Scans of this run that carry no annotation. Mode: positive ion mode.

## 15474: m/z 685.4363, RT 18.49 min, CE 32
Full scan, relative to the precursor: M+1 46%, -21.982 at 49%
80.948 <1>;
109.101 <1>;
134.165 <1>;
184.074 <2>;
394.783 <1>;
458.230 <1>;
467.417 <1>;
499.213 <1>;
685.433 <100>

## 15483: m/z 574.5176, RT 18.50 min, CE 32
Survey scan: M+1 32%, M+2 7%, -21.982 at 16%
63.831 <3>;
63.839 <1>;
574.518 <100>

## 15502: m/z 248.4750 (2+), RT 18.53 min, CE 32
69.386 <7>;
77.946 <8>;
80.802 <8>;
96.938 <19>;
99.044 <18>;
99.081 <11>;
105.033 <10>;
132.960 <9>;
136.119 <8>;
146.975 <37>;
147.991 <25>;
159.066 <49>;
170.995 <10>;
186.006 <19>;
188.023 <57>;
189.007 <33>;
203.878 <10>;
216.018 <12>;
220.040 <12>;
220.445 <35>;
220.946 <14>;
221.040 <9>;
227.452 <100>;
227.953 <31>;
229.451 <18>;
229.952 <12>;
233.154 <21>;
234.031 <34>;
234.458 <11>;
235.024 <10>;
236.458 <45>;
236.958 <19>;
289.919 <26>

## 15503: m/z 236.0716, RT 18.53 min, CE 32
51.940 <18>;
67.935 <6>;
80.948 <9>;
82.945 <8>;
83.930 <14>;
89.951 <6>;
90.977 <11>;
101.940 <9>;
102.948 <6>;
104.949 <9>;
105.033 <13>;
106.944 <9>;
106.964 <17>;
107.962 <100>;
108.959 <16>;
118.943 <9>;
119.951 <14>;
121.977 <9>;
125.972 <33>;
127.968 <17>;
130.943 <11>;
132.959 <6>;
144.960 <7>;
146.013 <6>;
174.006 <73>;
175.998 <22>;
176.023 <36>;
189.957 <12>;
192.919 <7>;
193.999 <11>;
207.967 <11>;
208.048 <15>;
221.954 <14>;
221.993 <6>;
222.032 <6>;
236.076 <7>

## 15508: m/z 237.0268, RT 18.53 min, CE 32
60.938 <5>;
71.049 <20>;
73.047 <11>;
76.933 <10>;
77.940 <6>;
82.944 <9>;
85.064 <7>;
90.976 <7>;
91.057 <4>;
93.934 <9>;
94.943 <9>;
103.075 <5>;
106.944 <46>;
107.051 <8>;
108.959 <100>;
116.983 <6>;
120.958 <8>;
122.975 <12>;
126.970 <11>;
132.979 <7>;
146.994 <6>;
148.972 <10>;
150.991 <13>;
158.993 <6>;
160.975 <8>;
161.009 <10>;
173.010 <5>;
177.003 <8>;
189.006 <6>;
191.023 <15>;
205.003 <12>;
207.066 <11>;
209.028 <11>;
222.954 <16>;
223.012 <5>;
223.064 <60>

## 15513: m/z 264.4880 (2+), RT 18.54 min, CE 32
57.935 <5>;
72.937 <4>;
74.938 <7>;
80.948 <4>;
96.938 <10>;
106.960 <4>;
114.949 <4>;
128.965 <7>;
135.970 <4>;
146.975 <19>;
206.870 <5>;
208.884 <6>;
209.879 <6>;
210.881 <8>;
211.440 <4>;
218.447 <7>;
220.445 <22>;
220.945 <8>;
224.881 <4>;
226.955 <6>;
227.452 <100>;
227.952 <33>;
229.450 <11>;
234.459 <51>;
234.961 <16>;
236.457 <45>;
236.956 <12>;
241.863 <6>;
243.465 <19>;
243.965 <7>;
289.920 <15>

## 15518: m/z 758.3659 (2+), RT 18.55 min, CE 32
125.000 <5>;
184.074 <100>;
185.077 <12>

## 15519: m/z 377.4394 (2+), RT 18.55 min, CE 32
80.947 <8>;
90.977 <7>;
202.872 <13>;
218.866 <11>;
220.883 <7>;
278.942 <16>;
281.368 <8>;
290.964 <7>;
296.954 <31>;
298.954 <11>;
312.374 <11>;
314.965 <7>;
316.960 <19>;
320.881 <7>;
321.378 <24>;
321.873 <9>;
328.401 <16>;
331.177 <8>;
331.402 <11>;
331.899 <8>;
332.180 <8>;
337.408 <13>;
340.402 <43>;
340.904 <18>;
346.922 <7>;
347.408 <10>;
347.915 <7>;
348.910 <18>;
349.408 <100>;
349.908 <64>;
356.415 <25>;
356.918 <16>;
358.414 <27>;
358.916 <13>;
362.898 <7>;
365.416 <6>

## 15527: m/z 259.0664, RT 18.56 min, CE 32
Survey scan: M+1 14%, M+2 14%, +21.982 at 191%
67.935 <7>;
167.019 <8>;
170.118 <4>;
183.016 <6>;
185.029 <31>;
197.029 <12>;
201.025 <7>;
201.866 <9>;
203.881 <5>;
213.028 <5>;
215.040 <100>;
218.868 <23>;
219.877 <18>;
220.881 <5>;
227.050 <10>;
231.038 <4>;
245.051 <97>

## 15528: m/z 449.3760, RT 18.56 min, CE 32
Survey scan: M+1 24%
91.054 <2>;
137.914 <2>;
201.867 <2>;
203.882 <2>;
207.877 <2>;
302.802 <2>;
307.799 <2>;
391.864 <2>;
419.856 <3>;
449.377 <100>

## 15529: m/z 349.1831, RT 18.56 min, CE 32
64.977 <1>;
67.935 <1>;
80.948 <1>;
82.944 <1>;
139.016 <2>;
199.872 <1>;
200.879 <7>;
201.885 <1>;
214.895 <1>;
215.022 <1>;
216.874 <6>;
217.880 <1>;
218.892 <5>;
272.982 <6>;
302.791 <1>;
302.946 <6>;
320.960 <7>;
349.183 <100>

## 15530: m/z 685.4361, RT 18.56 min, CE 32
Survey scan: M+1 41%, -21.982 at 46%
54.479 <1>;
76.154 <4>;
171.345 <1>;
317.617 <1>;
419.093 <1>;
685.434 <100>

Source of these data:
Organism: Homo sapiens
Instrument: Thermo Q Exactive HF-X Orbitrap
Preparation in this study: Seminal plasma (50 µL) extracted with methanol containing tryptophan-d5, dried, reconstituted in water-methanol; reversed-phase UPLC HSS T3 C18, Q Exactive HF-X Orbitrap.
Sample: birth outcome: Not-live birth; material: seminal plasma; clinical group: low semen quality; chromatography: Reversed phase; Acquity UPLC HSS T3 C18 (100 x 2.1mm, 1.8um)
Project: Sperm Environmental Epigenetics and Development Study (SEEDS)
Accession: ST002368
